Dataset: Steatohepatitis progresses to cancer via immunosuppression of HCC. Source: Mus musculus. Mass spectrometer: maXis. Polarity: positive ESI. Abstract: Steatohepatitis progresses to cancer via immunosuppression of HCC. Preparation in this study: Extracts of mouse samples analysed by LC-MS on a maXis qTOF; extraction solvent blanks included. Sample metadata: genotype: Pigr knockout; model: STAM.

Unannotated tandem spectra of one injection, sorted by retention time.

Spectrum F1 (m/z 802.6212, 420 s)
mz_array: [307.261,329.243,357.278,358.280,375.289,408.313,410.325,411.328,413.267,415.281,416.284,431.246,433.292,449.256,608.421,608.923,609.420,785.592]
intensity_array: [6,9,78,18,8,8,22,7,24,100,15,7,13,9,28,31,9,6]

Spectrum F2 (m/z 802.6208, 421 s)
mz_array: [307.264,329.245,347.254,357.278,358.280,375.287,408.314,410.328,413.267,415.281,416.286,431.246,433.292,449.257,467.266,608.422,608.923,609.428]
intensity_array: [9,10,7,61,12,6,6,20,12,100,12,6,18,10,7,20,19,11]

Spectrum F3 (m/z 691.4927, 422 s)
mz_array: [135.118,203.179,215.179,221.150,252.266,253.192,264.270,282.279,283.282,299.197,300.203,300.289,301.293,339.267,357.278,358.283,359.285,375.286]
intensity_array: [6,5,6,5,15,9,6,74,21,24,5,58,13,8,100,24,10,8]

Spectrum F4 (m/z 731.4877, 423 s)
mz_array: [295.241,305.988,321.183,322.182,337.238,339.192,340.193,340.253,341.201,357.206,357.281,413.266,415.281,417.291,433.290,731.490]
intensity_array: [3,2,53,5,5,100,12,3,3,2,6,3,5,2,3,9]

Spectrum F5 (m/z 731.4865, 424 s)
mz_array: [282.281,300.210,321.139,321.181,322.185,323.184,337.236,339.192,340.195,357.276,413.266,415.277,449.254,731.490]
intensity_array: [2,2,2,34,11,3,4,100,22,3,4,8,2,15]

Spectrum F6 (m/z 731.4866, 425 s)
mz_array: [282.280,300.285,316.201,321.182,322.185,323.190,335.216,337.234,339.191,340.193,340.250,344.311,345.175,357.267,391.230,413.272,415.280,731.487]
intensity_array: [7,3,2,43,8,4,2,2,100,18,2,2,3,5,2,3,5,15]

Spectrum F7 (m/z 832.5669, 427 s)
mz_array: [268.261,282.276,299.257,300.259,300.288,311.232,375.294,401.304,422.269,437.213,439.198,440.277,441.282,643.382,677.375,706.867,815.440,830.459]
intensity_array: [5,7,44,16,6,5,5,8,7,7,6,100,20,5,5,5,5,7]

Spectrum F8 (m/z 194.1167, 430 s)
mz_array: [135.085,136.048,154.941,194.115]
intensity_array: [10,8,10,100]

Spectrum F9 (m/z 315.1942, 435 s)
mz_array: [117.071,140.004,149.095,155.088,157.063,171.075,171.120,181.101,187.113,188.115,211.149,213.126,225.083,269.188,290.682,295.200,299.204,315.198]
intensity_array: [21,12,15,16,18,13,10,12,77,15,11,14,10,24,12,10,12,100]

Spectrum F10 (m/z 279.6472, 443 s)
mz_array: [83.086,103.049,104.105,111.119,115.999,123.046,133.099,165.068,184.069,220.934,225.105,228.972,252.121,252.147,256.022,260.141,265.978,270.122]
intensity_array: [57,57,100,55,51,51,68,62,57,66,51,57,68,74,60,60,66,62]

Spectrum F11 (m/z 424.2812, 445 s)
mz_array: [105.071,133.106,136.931,162.058,173.129,227.109,228.124,228.175,247.169,252.267,253.272,270.284,273.247,296.292,350.242,395.223,422.330,424.286]
intensity_array: [4,4,4,4,4,5,4,4,4,41,14,5,4,6,6,4,18,100]

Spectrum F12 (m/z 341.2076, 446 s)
mz_array: [97.103,183.078,193.166,228.103,258.816,271.175,280.060,282.278,295.156,298.147,299.204,302.166,305.241,321.205,323.194,325.208,338.139,341.209]
intensity_array: [12,15,12,14,19,12,13,17,15,12,12,12,12,13,20,18,18,100]

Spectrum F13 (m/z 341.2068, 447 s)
mz_array: [88.077,99.082,107.084,109.101,123.039,155.133,187.219,212.155,268.224,282.279,283.046,300.289,319.130,322.199,323.190,339.208,339.262,341.207]
intensity_array: [31,22,19,22,19,19,23,21,29,43,23,46,21,26,34,36,24,100]

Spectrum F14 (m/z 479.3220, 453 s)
mz_array: [81.073,95.088,109.103,137.135,299.257,300.265,313.274,317.265,318.270,339.281,423.217,426.205,433.228,434.209,461.329,476.266,477.268,477.319]
intensity_array: [16,19,25,21,100,52,20,78,19,29,16,19,31,23,16,27,17,32]

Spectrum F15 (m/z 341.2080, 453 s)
mz_array: [81.071,86.106,111.121,135.114,136.049,252.267,264.264,266.108,270.284,282.278,293.676,300.290,307.257,323.203,323.220,324.194,326.299,328.128]
intensity_array: [7,12,8,7,11,8,22,11,15,97,7,100,7,7,8,12,7,8]

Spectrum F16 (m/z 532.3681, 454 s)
mz_array: [95.088,124.039,161.960,172.958,184.066,201.070,202.076,243.081,248.075,251.158,260.117,339.300,357.226,431.364,529.278,529.351,530.352,532.367]
intensity_array: [4,4,4,4,4,11,5,6,5,4,6,5,4,4,7,6,4,100]

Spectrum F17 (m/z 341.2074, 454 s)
mz_array: [77.007,83.089,114.028,145.008,211.093,226.246,227.092,252.266,264.265,270.277,282.278,300.109,300.286,320.369,324.292,326.309,331.686,341.208]
intensity_array: [12,15,12,10,11,9,9,17,27,15,100,13,99,9,18,18,10,37]

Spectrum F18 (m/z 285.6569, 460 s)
mz_array: [95.082,115.071,118.921,131.005,136.934,143.033,154.938,167.043,180.955,183.069,184.070,192.957,256.223,262.200,266.285,276.841,276.877,277.154]
intensity_array: [21,21,21,32,24,18,21,24,24,21,68,29,25,23,19,30,26,100]

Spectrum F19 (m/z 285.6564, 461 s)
mz_array: [136.933,158.927,167.042,184.076,192.957,213.115,242.143,253.105,256.137,266.254,267.855,268.153,269.226,271.137,275.230,276.130,277.154,284.149]
intensity_array: [64,54,52,100,100,52,82,72,56,78,52,76,50,66,52,64,88,54]

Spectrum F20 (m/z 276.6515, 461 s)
mz_array: [95.090,135.117,161.133,177.159,184.074,192.949,215.955,216.069,220.085,224.120,226.149,244.095,246.117,246.145,249.214,254.160,267.147,268.148]
intensity_array: [64,39,42,37,100,39,39,72,45,43,39,64,48,42,42,81,40,45]

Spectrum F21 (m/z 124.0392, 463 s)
mz_array: [90.949,122.027,124.040]
intensity_array: [7,7,100]

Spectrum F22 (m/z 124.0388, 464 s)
mz_array: [107.060,124.039]
intensity_array: [6,100]

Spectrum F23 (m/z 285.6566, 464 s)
mz_array: [130.048,131.088,149.014,172.952,178.922,180.961,184.072,190.964,192.181,198.964,228.976,230.995,238.033,244.022,267.776,268.303,277.162,281.766]
intensity_array: [12,10,9,11,14,11,14,9,12,9,20,10,9,9,13,100,30,9]

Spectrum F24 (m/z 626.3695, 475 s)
mz_array: [162.113,165.086,197.122,249.182,286.069,287.070,292.298,323.242,390.283,438.306,462.336,534.318,535.315,542.325,623.304,623.366,624.445,626.369]
intensity_array: [14,6,8,7,30,11,33,6,18,7,6,12,11,12,9,7,10,100]

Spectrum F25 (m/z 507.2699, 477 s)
mz_array: [86.099,136.929,157.014,176.992,184.071,194.979,195.001,269.042,313.275,330.056,365.303,445.268,480.332,489.250,495.328,504.350,505.333,507.269]
intensity_array: [5,5,3,11,16,4,13,4,24,4,11,6,4,4,4,13,7,100]

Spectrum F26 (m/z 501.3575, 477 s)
mz_array: [86.095,155.008,201.126,310.092,313.276,341.293,368.203,441.230,443.250,444.257,445.264,459.249,475.209,498.386,498.427,499.331,499.386,501.354]
intensity_array: [8,9,8,8,21,9,9,7,13,9,14,30,7,14,11,14,13,100]

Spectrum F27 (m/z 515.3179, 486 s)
mz_array: [112.122,185.077,198.050,327.291,340.298,341.246,369.314,370.105,451.228,471.363,474.226,476.376,482.264,512.039,512.309,512.368,513.310,515.317]
intensity_array: [2,5,3,3,3,3,3,2,2,3,3,3,2,2,2,11,7,100]

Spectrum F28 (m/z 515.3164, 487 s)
mz_array: [85.067,104.109,149.014,175.084,220.060,256.983,344.313,349.173,353.266,374.155,476.395,489.293,507.980,512.313,512.349,513.311,513.363,515.318]
intensity_array: [5,5,5,6,5,6,5,5,4,4,5,5,5,7,13,7,8,100]

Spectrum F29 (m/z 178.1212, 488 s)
mz_array: [119.047,178.123]
intensity_array: [47,100]

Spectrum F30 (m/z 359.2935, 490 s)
mz_array: [81.070,84.084,135.115,149.136,164.147,173.142,177.167,195.134,205.164,219.182,231.210,263.205,337.201,340.689,341.279,343.268,357.306,359.294]
intensity_array: [11,11,30,12,18,15,16,18,16,16,13,27,13,13,27,13,18,100]

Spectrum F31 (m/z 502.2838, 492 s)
mz_array: [124.041,125.033,184.070,313.265,397.243,398.247,415.253,416.258,433.263,434.265,451.274,452.275,453.280,479.264,480.272,499.343,499.373,500.363]
intensity_array: [8,12,5,7,11,4,30,9,52,14,100,32,8,35,19,11,8,8]

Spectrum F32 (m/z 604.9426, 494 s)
mz_array: [149.131,156.045,184.019,184.041,229.154,336.216,359.297,360.276,397.243,415.250,433.262,434.267,455.109,557.462,557.918,566.924,603.351,603.429]
intensity_array: [27,45,18,28,92,19,100,19,43,62,75,19,19,19,32,17,20,38]

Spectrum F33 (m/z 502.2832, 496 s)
mz_array: [104.109,125.032,312.168,397.234,415.251,433.219,433.260,434.263,435.269,451.221,451.273,452.276,479.267,480.266,499.343,500.334,500.386,500.416]
intensity_array: [14,10,30,14,28,10,51,13,10,8,100,34,43,14,30,14,17,13]

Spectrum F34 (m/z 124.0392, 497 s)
mz_array: [123.058,123.092,124.012,124.038,124.089,124.164]
intensity_array: [22,16,7,100,88,8]

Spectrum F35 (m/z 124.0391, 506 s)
mz_array: [84.962,109.951,114.019,124.041]
intensity_array: [10,6,9,100]

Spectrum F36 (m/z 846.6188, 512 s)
mz_array: [104.108,146.982,341.303,487.280,488.284,489.284,546.352,547.355,548.357]
intensity_array: [8,3,5,31,8,2,100,22,4]

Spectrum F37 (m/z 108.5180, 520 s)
mz_array: [87.006,90.086,96.012,99.011]
intensity_array: [39,13,100,45]

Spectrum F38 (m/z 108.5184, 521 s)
mz_array: [89.510,96.009,98.512,105.531]
intensity_array: [5,13,100,11]

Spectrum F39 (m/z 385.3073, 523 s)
mz_array: [114.968,119.088,121.097,135.096,174.134,203.180,209.155,229.155,238.151,243.214,283.284,291.265,309.273,328.144,328.209,339.223,345.218,357.233]
intensity_array: [50,96,48,79,62,88,60,60,52,63,50,67,48,71,58,100,56,54]

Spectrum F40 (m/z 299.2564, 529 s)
mz_array: [83.087,97.068,118.920,123.116,141.128,142.120,151.109,157.122,165.166,183.179,200.176,211.977,247.086,263.243,267.155,281.244,297.230,299.254]
intensity_array: [21,8,10,17,9,10,9,8,8,8,12,10,12,15,8,12,16,100]

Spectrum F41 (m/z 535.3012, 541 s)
mz_array: [104.106,113.063,121.104,176.990,184.071,195.002,202.087,282.277,299.189,325.273,341.304,342.306,443.254,499.381,513.679,532.364,533.380,535.303]
intensity_array: [9,3,4,8,20,17,3,5,4,4,20,8,9,3,3,4,11,100]

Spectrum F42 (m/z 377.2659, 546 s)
mz_array: [105.068,109.105,123.116,136.935,173.978,175.030,199.159,203.144,247.175,277.210,335.170,340.241,342.177,346.197,357.274,365.121,375.235,377.263]
intensity_array: [7,9,15,12,9,7,8,7,7,8,9,8,8,8,9,8,20,100]

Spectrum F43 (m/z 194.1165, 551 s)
mz_array: [97.992,135.045,147.014,151.099,152.924,155.084,170.958,175.027,175.153,194.113]
intensity_array: [6,20,6,9,5,6,8,6,6,100]

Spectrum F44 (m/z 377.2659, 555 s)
mz_array: [131.001,132.991,163.045,219.142,249.029,261.186,287.114,304.214,320.202,331.171,331.294,331.958,336.209,363.174,374.752,375.221,375.265,377.266]
intensity_array: [3,3,3,3,2,2,2,2,4,2,3,3,2,3,4,3,12,100]

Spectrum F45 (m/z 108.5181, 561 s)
mz_array: [87.005,87.099,96.012,98.014,105.013]
intensity_array: [76,29,83,74,100]

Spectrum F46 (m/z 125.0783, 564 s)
mz_array: [78.035,84.047,84.961]
intensity_array: [48,41,100]

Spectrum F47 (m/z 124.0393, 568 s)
mz_array: [113.945,124.040]
intensity_array: [5,100]

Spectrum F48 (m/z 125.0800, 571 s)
mz_array: [80.050,84.962,115.958,117.025,125.079]
intensity_array: [27,14,10,14,100]

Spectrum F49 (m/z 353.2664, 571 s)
mz_array: [113.027,133.097,134.995,135.078,159.083,159.103,167.047,223.046,231.141,265.275,271.234,331.304,332.299,333.304,341.133,350.744,351.253,353.264]
intensity_array: [9,11,7,7,12,7,13,7,10,8,9,8,8,7,10,10,12,100]

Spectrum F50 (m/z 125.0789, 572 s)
mz_array: [84.961,108.021,116.974]
intensity_array: [100,63,66]

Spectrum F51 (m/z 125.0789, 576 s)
mz_array: [78.036,83.063,84.960,116.973,120.984]
intensity_array: [38,83,69,90,100]

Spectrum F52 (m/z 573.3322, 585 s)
mz_array: [104.106,142.086,151.145,162.139,184.073,186.022,242.043,247.233,254.091,267.096,326.299,407.306,529.325,530.060,555.380,571.339,571.387,573.335]
intensity_array: [3,3,3,3,5,4,3,4,6,3,3,3,6,4,3,3,5,100]

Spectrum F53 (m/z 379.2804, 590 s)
mz_array: [115.951,136.052,154.082,205.012,270.136,335.236,337.116,343.195,349.286,360.972,361.232,362.131,377.262,379.282]
intensity_array: [10,8,9,11,8,14,10,6,9,8,4,9,53,100]

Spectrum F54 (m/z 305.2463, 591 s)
mz_array: [82.072,97.103,121.103,127.023,142.978,150.145,165.092,167.107,175.112,177.163,187.106,195.136,205.098,221.151,259.210,287.232,288.237,305.243]
intensity_array: [9,8,15,9,8,9,8,9,15,9,9,12,8,17,10,17,13,100]

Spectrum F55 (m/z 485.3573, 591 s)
mz_array: [158.130,182.092,197.081,237.111,277.222,313.280,321.275,322.277,356.309,370.401,384.463,441.328,469.299,482.309,482.361,483.307,483.376,485.350]
intensity_array: [6,6,20,13,10,9,19,12,6,6,6,7,12,8,8,25,56,100]

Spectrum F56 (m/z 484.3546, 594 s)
mz_array: [141.096,186.067,190.132,197.081,251.131,290.180,313.277,321.283,341.309,363.352,447.360,481.222,481.289,481.319,481.368,482.299,482.378,484.354]
intensity_array: [13,15,14,21,21,19,18,32,13,15,14,20,25,24,76,49,45,100]

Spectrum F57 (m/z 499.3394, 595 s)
mz_array: [98.985,140.069,141.071,155.010,173.062,208.034,221.164,227.151,229.044,324.338,343.163,425.304,481.357,496.360,496.417,497.281,497.323,499.338]
intensity_array: [1,6,1,3,1,1,2,1,2,1,2,1,4,1,2,6,7,100]

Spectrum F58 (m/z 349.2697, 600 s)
mz_array: [170.071,185.130,205.032,243.162,251.125,264.266,265.107,288.144,289.139,305.177,305.248,308.123,339.225,347.204,347.252,347.287,349.272]
intensity_array: [9,8,11,7,7,6,9,9,9,8,11,6,6,6,20,11,100]

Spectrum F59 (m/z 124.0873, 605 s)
mz_array: [83.059,124.087]
intensity_array: [3,100]

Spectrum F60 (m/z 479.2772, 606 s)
mz_array: [138.136,149.132,161.085,174.934,175.145,192.144,199.149,240.061,245.197,251.100,297.092,343.193,413.297,433.229,438.300,459.401,476.378,479.275]
intensity_array: [7,9,7,7,9,7,8,7,8,7,9,7,7,7,7,9,12,100]

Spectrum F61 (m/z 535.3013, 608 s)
mz_array: [89.060,143.087,221.236,226.058,233.122,260.804,338.254,343.125,369.045,439.174,481.365,497.275,498.308,514.259,515.356,533.372,533.453,535.305]
intensity_array: [6,8,6,6,6,6,7,6,6,6,6,7,7,6,6,38,9,100]

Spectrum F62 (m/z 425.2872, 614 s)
mz_array: [75.045,80.952,80.976,83.087,109.103,149.136,151.135,163.105,165.090,166.089,183.041,205.118,221.188,316.227,341.248,373.321,423.283,425.288]
intensity_array: [1,2,1,2,2,1,1,2,16,2,1,1,1,1,1,1,2,100]

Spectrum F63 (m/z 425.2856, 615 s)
mz_array: [81.082,85.030,155.006,162.079,165.089,173.134,177.155,183.040,206.126,207.981,216.119,217.194,231.139,317.232,379.335,387.166,423.279,425.286]
intensity_array: [2,2,2,3,8,3,2,6,3,2,2,2,3,3,2,2,2,100]

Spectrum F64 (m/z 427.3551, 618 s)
mz_array: [83.087,109.105,149.097,161.065,165.091,169.129,205.117,261.084,261.188,270.235,275.272,297.276,360.110,386.759,409.314,425.243,425.283,425.430]
intensity_array: [27,10,21,10,100,10,11,15,11,15,10,14,10,11,17,13,62,10]

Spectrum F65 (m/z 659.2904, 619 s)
mz_array: [133.105,154.089,156.110,163.113,194.056,315.196,345.208,364.226,400.192,487.371,583.268,610.504,656.458,656.508,657.393,657.477,657.524,659.289]
intensity_array: [5,6,5,5,6,8,10,5,6,6,6,6,8,8,6,10,7,100]

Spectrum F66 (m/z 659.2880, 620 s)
mz_array: [82.032,134.028,199.150,210.154,319.226,337.225,339.291,340.292,363.215,394.203,411.351,629.451,656.437,656.526,657.385,657.471,657.549,659.288]
intensity_array: [5,8,5,5,7,5,10,7,7,5,5,5,7,9,8,10,11,100]

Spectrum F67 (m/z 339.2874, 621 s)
mz_array: [97.066,133.101,183.075,185.109,207.016,237.182,244.097,279.232,303.233,313.204,314.211,326.213,331.209,332.220,333.202,337.160,337.272,339.284]
intensity_array: [4,4,4,4,3,4,4,4,14,6,4,4,6,4,4,7,44,100]

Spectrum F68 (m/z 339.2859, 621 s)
mz_array: [125.135,126.070,149.132,181.007,193.120,195.167,272.155,291.923,294.236,312.245,313.204,314.734,317.177,331.226,332.222,337.181,337.271,339.285]
intensity_array: [2,1,1,1,1,2,1,1,2,2,1,1,2,3,3,3,45,100]

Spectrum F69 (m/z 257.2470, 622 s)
mz_array: [81.072,82.074,83.085,93.071,95.083,101.064,103.080,119.070,143.105,147.095,159.141,180.104,191.168,239.235,240.093,248.920,257.243]
intensity_array: [11,9,8,8,7,13,11,7,9,10,9,8,9,11,9,11,100]

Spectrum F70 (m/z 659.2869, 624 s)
mz_array: [111.117,239.182,286.176,339.288,373.213,413.860,472.347,495.264,548.349,655.529,656.395,656.512,657.375,657.426,657.478,657.549,657.571,659.291]
intensity_array: [6,5,6,14,8,7,6,6,7,8,6,12,6,7,27,12,13,100]

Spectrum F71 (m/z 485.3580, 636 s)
mz_array: [134.167,161.103,202.176,204.056,235.206,363.303,373.764,385.054,402.781,437.055,442.361,443.351,480.512,482.370,483.267,483.345,483.411,485.359]
intensity_array: [2,2,4,2,3,3,2,3,3,2,3,3,3,4,3,78,5,100]

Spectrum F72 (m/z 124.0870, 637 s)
mz_array: [84.047,124.087]
intensity_array: [5,100]

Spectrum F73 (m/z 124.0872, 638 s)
mz_array: [123.056,123.092,124.040,124.087]
intensity_array: [7,19,62,100]

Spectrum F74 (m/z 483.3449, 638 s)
mz_array: [93.072,97.099,140.068,161.131,174.936,184.068,205.027,235.105,244.185,271.211,311.203,329.284,383.321,467.352,480.545,481.295,481.357,483.342]
intensity_array: [2,2,2,2,2,2,2,2,2,2,3,4,3,2,2,3,15,100]
